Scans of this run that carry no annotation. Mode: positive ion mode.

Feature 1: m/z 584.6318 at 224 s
m/z 313.071 1000; 433.112 588; 387.040 412; 415.101 289; 455.096 249; 489.070 234; 565.155 219; 397.092 200; 369.030 198; 314.075 197; 417.053 186; 471.060 184; 434.119 183; 458.086 176; 351.019 173; 405.047 168; 435.120 163; 337.071 132; 445.114 131; 343.084 122; 566.159 112; 315.078 108.

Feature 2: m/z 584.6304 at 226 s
m/z 313.073 1000; 455.092 633; 387.039 558; 433.113 485; 565.157 337; 415.095 327; 489.072 324; 467.096 321; 369.025 306; 397.092 300; 314.073 298; 351.020 284; 434.118 282; 417.050 278; 435.120 243; 558.027 235; 315.076 219; 417.106 213; 399.093 195; 471.068 168; 468.098 164; 405.051 160.

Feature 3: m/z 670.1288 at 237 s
m/z 621.113 1000; 313.071 865; 651.156 564; 519.112 515; 603.102 420; 622.114 337; 489.072 312; 501.101 226; 471.057 202; 652.157 181; 520.119 173; 314.077 158; 622.030 157; 295.061 150; 604.104 141; 445.112 138; 629.148 134; 490.074 126; 497.109 122; 541.097 112; 483.091 93; 663.123 90.

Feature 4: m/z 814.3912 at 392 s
m/z 361.038 1000; 439.360 216; 203.017 133; 362.042 124; 440.362 89; 205.193 81; 247.171 78; 241.028 65; 191.180 62; 379.048 61; 261.183 46; 141.019 45; 393.356 42; 201.163 36; 697.394 33; 203.179 31; 377.034 30; 263.038 29; 189.168 28; 359.016 24; 159.032 23; 215.180 23.

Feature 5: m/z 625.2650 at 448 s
m/z 622.029 1000; 623.032 258; 540.005 130; 558.016 57; 477.991 55; 475.995 39; 625.265 34; 393.972 31; 455.986 27; 413.978 24; 331.955 19; 415.974 18; 607.253 18; 541.006 16; 351.959 13; 559.020 12; 457.984 12.

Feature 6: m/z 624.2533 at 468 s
m/z 622.029 1000; 540.007 117; 558.016 38; 477.990 35; 393.972 26; 475.994 23; 455.989 21; 415.971 16; 541.008 15; 413.977 14; 331.952 11.

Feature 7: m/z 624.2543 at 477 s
m/z 622.029 1000; 540.006 106; 477.991 41; 605.240 40; 558.016 37; 545.218 33; 475.995 22; 393.972 21; 455.986 19; 624.253 18; 573.210 17; 606.243 15; 541.009 14; 413.977 13; 415.973 12; 546.223 11.

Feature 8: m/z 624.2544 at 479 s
m/z 622.029 1000; 540.006 104; 477.990 41; 558.016 36; 475.994 26; 455.988 22; 393.971 21; 415.974 14; 413.979 14; 541.007 14; 331.954 11; 605.241 11.

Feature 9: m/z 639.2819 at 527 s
m/z 581.243 1000; 552.275 866; 639.280 529; 582.245 383; 637.305 358; 553.278 338; 525.181 328; 393.088 296; 337.024 255; 579.263 162; 551.271 106; 479.245 91; 607.259 75; 554.274 74; 537.252 69; 547.232 69; 394.088 65; 493.264 62; 469.118 59; 583.245 53; 580.268 53; 526.184 48.

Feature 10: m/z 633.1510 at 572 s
m/z 633.150 1000; 357.069 107; 224.068 61; 301.059 47; 355.062 42; 356.072 41; 358.064 41; 223.064 38; 299.060 27.

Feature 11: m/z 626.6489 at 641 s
m/z 623.031 1000; 624.032 709; 541.008 174; 190.901 99; 478.992 98; 625.035 96; 622.037 89; 476.999 69; 456.990 68; 559.025 54; 477.995 52; 331.955 50; 415.972 44; 479.988 38; 394.976 35; 413.987 35; 416.972 34.

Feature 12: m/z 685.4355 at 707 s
m/z 685.435 1000; 90.977 10; 226.953 9; 158.966 9; 670.775 9; 671.116 9; 216.921 8.

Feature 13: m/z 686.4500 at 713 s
m/z 686.449 1000; 158.963 53; 216.919 48; 670.785 46.

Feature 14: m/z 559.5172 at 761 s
m/z 559.516 1000; 158.965 100; 226.954 60; 90.979 47.

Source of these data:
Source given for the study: food metagenome
Instrument: maXis
Extract: ethanol
Material: food and beverage
Method: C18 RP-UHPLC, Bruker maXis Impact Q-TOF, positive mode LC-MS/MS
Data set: Global Foodomics dataset 3500
